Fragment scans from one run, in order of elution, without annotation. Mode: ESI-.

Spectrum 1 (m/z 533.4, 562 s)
ProductMz             relative abundance
126.9                 294
213.2                 350
312.3                 55
319.2                 162
473.4                 999
474.4                 357
475.4                 69
533.3                 55
533.4                 221

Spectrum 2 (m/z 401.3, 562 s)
ProductMz             relative abundance
305.3                 446
355.1                 999

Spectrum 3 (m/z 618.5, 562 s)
ProductMz             relative abundance
255.2                 210
363.2                 569
364.2                 220
531.4                 574
532.4                 210
532.4                 210
533.4                 287
601.5                 369
602.5                 307
603.5                 256
618.4                 999
618.5                 845

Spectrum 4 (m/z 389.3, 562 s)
ProductMz             relative abundance
329.3                 999

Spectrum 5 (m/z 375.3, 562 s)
ProductMz             relative abundance
281.2                 999
281.2                 999

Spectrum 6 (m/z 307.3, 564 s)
ProductMz             relative abundance
306.3                 100
307.2                 38
307.3                 999

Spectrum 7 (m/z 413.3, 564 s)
ProductMz             relative abundance
295.2                 671
368.3                 999

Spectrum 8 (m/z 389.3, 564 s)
ProductMz             relative abundance
329.3                 999

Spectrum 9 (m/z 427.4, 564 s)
ProductMz             relative abundance
365.2                 613
367.3                 999
371.2                 506
381.3                 613
409.3                 826

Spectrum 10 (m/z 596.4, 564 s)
ProductMz             relative abundance
161.1                 163
269.2                 186
522.3                 137
533.4                 483
534.4                 127
596.4                 999

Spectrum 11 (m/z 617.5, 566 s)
ProductMz             relative abundance
126.9                 325
363.2                 999
364.2                 370
365.2                 190
531.4                 415
601.4                 425
617.5                 340

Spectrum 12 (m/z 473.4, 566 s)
ProductMz             relative abundance
473.4                 999

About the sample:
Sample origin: Asparagopsis taxiformis
MS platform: Bruker timsTOF
Material: gametophyte thalli
Sampling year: 2021
Time: Winter
Sample: chromatography: Reversed phase; Phenomenex Kinetex C18 (50 x 2.1mm,1.7um); fractiontype: H'
Study: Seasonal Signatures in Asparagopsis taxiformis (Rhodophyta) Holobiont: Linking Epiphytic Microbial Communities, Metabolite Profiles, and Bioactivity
